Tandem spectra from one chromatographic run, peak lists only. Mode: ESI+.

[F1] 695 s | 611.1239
152.8390, 3
157.0959, 6
158.0461, 13
158.0618, 6
159.0211, 31
159.9980, 100
160.9844, 30
161.9697, 5
161.9863, 12
162.9821, 5
165.0242, 4
219.1541, 4
381.1339, 7
451.0199, 4
607.4402, 4

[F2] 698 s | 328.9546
159.0915, 6
171.0553, 22
175.9722, 24
185.0710, 23
191.9459, 100
214.1048, 4
216.8858, 9
301.1073, 5

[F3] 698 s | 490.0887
88.0697, 6
130.1695, 6
159.9982, 7
171.0554, 12
172.0594, 8
175.9719, 100
279.8724, 6
303.3143, 12
474.2515, 6

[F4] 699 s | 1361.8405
100.1122, 12
189.0973, 14
302.1826, 14
303.1404, 10
303.3207, 11
377.2505, 27
399.1985, 11
415.2662, 11
448.2897, 13
450.3048, 16
472.2859, 17
490.3400, 26
504.3511, 10
518.3647, 12
561.3732, 19
575.3871, 22
599.3892, 10
646.4289, 23
939.5888, 11
1112.7305, 18
1134.7239, 100
1224.8296, 86

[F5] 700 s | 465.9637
175.9721, 38
191.9460, 100
216.9382, 14
303.3230, 5

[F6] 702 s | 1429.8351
75.0433, 4
303.3363, 3
443.2780, 8
461.2898, 6
483.3067, 3
657.3937, 5
675.4080, 100
691.3818, 63
707.4342, 9
723.4075, 29

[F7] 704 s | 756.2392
60.0814, 100
61.0847, 8
175.9720, 8
191.9456, 17
219.2533, 8
455.0739, 3
611.1908, 5
664.1873, 4
696.2138, 12
697.2211, 8
724.2128, 4
756.2401, 12

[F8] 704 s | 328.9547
159.0919, 7
171.0554, 20
175.9722, 24
185.0709, 20
191.9460, 100
214.1072, 4
219.1502, 3
301.1078, 6

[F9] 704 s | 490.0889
65.9869, 5
69.0739, 5
159.9985, 8
171.0561, 9
172.0599, 6
175.9724, 100
212.1199, 5
219.1599, 17
303.3372, 7
360.6695, 6

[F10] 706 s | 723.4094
159.9982, 18
175.9721, 26
459.2513, 3
673.3699, 5
691.3818, 100
723.4079, 64

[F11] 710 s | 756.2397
60.0815, 100
61.0848, 9
159.9974, 3
175.9723, 10
191.9461, 26
303.3368, 5
454.0682, 3
610.1796, 5
611.1879, 8
664.1903, 5
696.2187, 16
697.2345, 9
724.2109, 4
756.2360, 15

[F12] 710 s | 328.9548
159.0921, 6
171.0553, 20
175.9721, 25
185.0712, 19
191.9460, 100
214.1046, 4
301.1088, 6

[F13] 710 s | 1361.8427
303.3275, 24
377.2549, 9
448.2794, 12
449.2767, 9
466.2820, 11
472.2866, 8
489.3096, 7
490.3375, 7
575.3848, 8
646.4174, 10
661.3874, 11
662.3911, 20
663.3984, 26
664.3999, 20
679.4023, 25
680.4058, 71
681.4081, 100
682.4136, 70
683.4132, 32
1112.7172, 8
1134.7157, 47
1224.8345, 30

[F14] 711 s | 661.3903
159.9988, 6
175.9723, 8
197.0765, 3
216.9483, 10
216.9749, 11
224.0753, 3
233.7508, 3
266.9990, 3
303.3003, 3
303.3348, 7
429.2629, 12
447.2711, 16
469.2919, 7
515.7468, 3
549.3543, 4
567.3630, 6
661.3912, 100

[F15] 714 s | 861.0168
159.9982, 69
175.9721, 100
297.0076, 5
312.9813, 6
434.0166, 11
449.9906, 4

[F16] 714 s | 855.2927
159.9982, 100
175.9719, 9
219.1500, 13
219.1724, 6
316.0185, 14
317.0271, 15
318.0352, 16
438.0912, 15
439.1001, 17
467.0953, 11
468.1023, 11
510.1127, 9
525.1374, 6
594.2057, 19
595.2165, 8
648.2141, 14
654.2297, 6
680.2454, 40
681.2534, 22
702.3951, 6
708.2351, 14
740.2620, 72

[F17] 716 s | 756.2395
60.0815, 100
61.0847, 7
175.9721, 10
191.9461, 22
333.0002, 5
454.0643, 4
455.0755, 5
483.0682, 4
484.0786, 4
526.0852, 3
610.1852, 7
611.1903, 10
664.1952, 6
670.2048, 3
696.2182, 24
697.2263, 14
724.2158, 6
756.2404, 21

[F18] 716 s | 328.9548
159.0921, 5
171.0551, 16
175.9723, 25
185.0712, 13
191.9460, 100
301.1092, 5

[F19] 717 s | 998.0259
159.9981, 73
171.0551, 5
175.9721, 100
297.0072, 7
312.9810, 5
434.0153, 17
449.9906, 7

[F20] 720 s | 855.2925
159.9982, 93
301.0086, 6
303.3376, 6
316.0203, 12
317.0270, 18
318.0349, 15
410.0611, 5
438.0929, 20
439.1022, 15
467.0952, 14
468.1020, 14
510.1172, 11
525.1343, 6
568.1501, 6
594.2071, 20
595.2128, 17
648.2188, 16
654.2281, 7
680.2440, 53
681.2532, 19
708.2415, 17
740.2656, 100

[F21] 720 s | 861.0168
159.9982, 65
175.9721, 100
297.0067, 5
312.9813, 5
434.0164, 12
449.9899, 5

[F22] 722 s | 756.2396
60.0815, 100
61.0848, 9
175.9727, 6
191.9459, 12
219.2586, 3
333.0019, 4
454.0670, 4
455.0721, 5
483.0661, 4
610.1837, 8
611.1891, 11
664.1895, 6
696.2178, 26
697.2256, 17
724.2115, 7
756.2406, 24

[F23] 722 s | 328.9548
157.0760, 3
159.0914, 5
171.0553, 18
175.9722, 29
185.0710, 11
185.1075, 5
191.9460, 100
301.1085, 7

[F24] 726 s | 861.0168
159.9982, 71
175.9722, 100
297.0068, 5
312.9809, 5
434.0157, 11
449.9885, 5

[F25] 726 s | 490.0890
81.0879, 5
118.0347, 5
159.9978, 9
171.0551, 11
175.9722, 100
288.9857, 5
303.3223, 13
413.9627, 5

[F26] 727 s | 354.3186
57.0706, 11
61.0111, 100
62.9904, 13
71.0862, 17
75.0267, 49
77.0060, 43
79.0216, 66
83.0860, 6
93.0371, 62
95.0164, 91
97.1018, 10
107.0526, 16
117.0733, 69
121.0681, 10
131.0888, 61
135.0841, 12
145.1046, 8
147.0837, 13
159.9986, 15
216.9621, 9
313.2922, 14
331.3035, 12

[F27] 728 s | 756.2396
60.0815, 100
61.0848, 7
151.0754, 3
175.9724, 5
191.9462, 9
333.0010, 4
454.0664, 3
455.0743, 6
483.0697, 4
484.0749, 3
610.1816, 7
611.1884, 10
664.1935, 8
696.2178, 23
697.2250, 15
724.2104, 6
756.2399, 23

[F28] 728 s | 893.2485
57.9912, 6
130.0420, 5
159.9982, 23
175.9723, 100
191.9466, 53
197.0872, 7
303.3196, 22
664.1843, 7
696.2175, 22
697.2228, 8
756.2372, 64

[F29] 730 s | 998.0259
159.9982, 89
171.0555, 3
175.9722, 100
297.0070, 7
303.3430, 3
312.9822, 7
434.0155, 18
449.9905, 8

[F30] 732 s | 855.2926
159.9981, 100
301.0086, 5
303.3327, 6
316.0190, 12
317.0270, 15
318.0366, 21
360.0447, 6
410.0594, 6
438.0919, 17
439.1012, 17
467.0942, 12
468.1026, 13
510.1149, 15
525.1348, 5
568.1526, 5
594.2084, 19
595.2141, 14
648.2137, 15
680.2444, 52
681.2508, 21
708.2407, 17
740.2653, 89

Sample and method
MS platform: Q Exactive HF
Preparation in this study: Mixture of known natural product standards analysed on a Q Exactive HF with DDA MS/MS or all-ion fragmentation.
Method: data dependent acquisition MS/MS (DDA), Q Exactive HF
Material: mixture of known natural products
Run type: standard
Project: DDA MS/MS and AIF of a mixture of known Natural Products.
MassIVE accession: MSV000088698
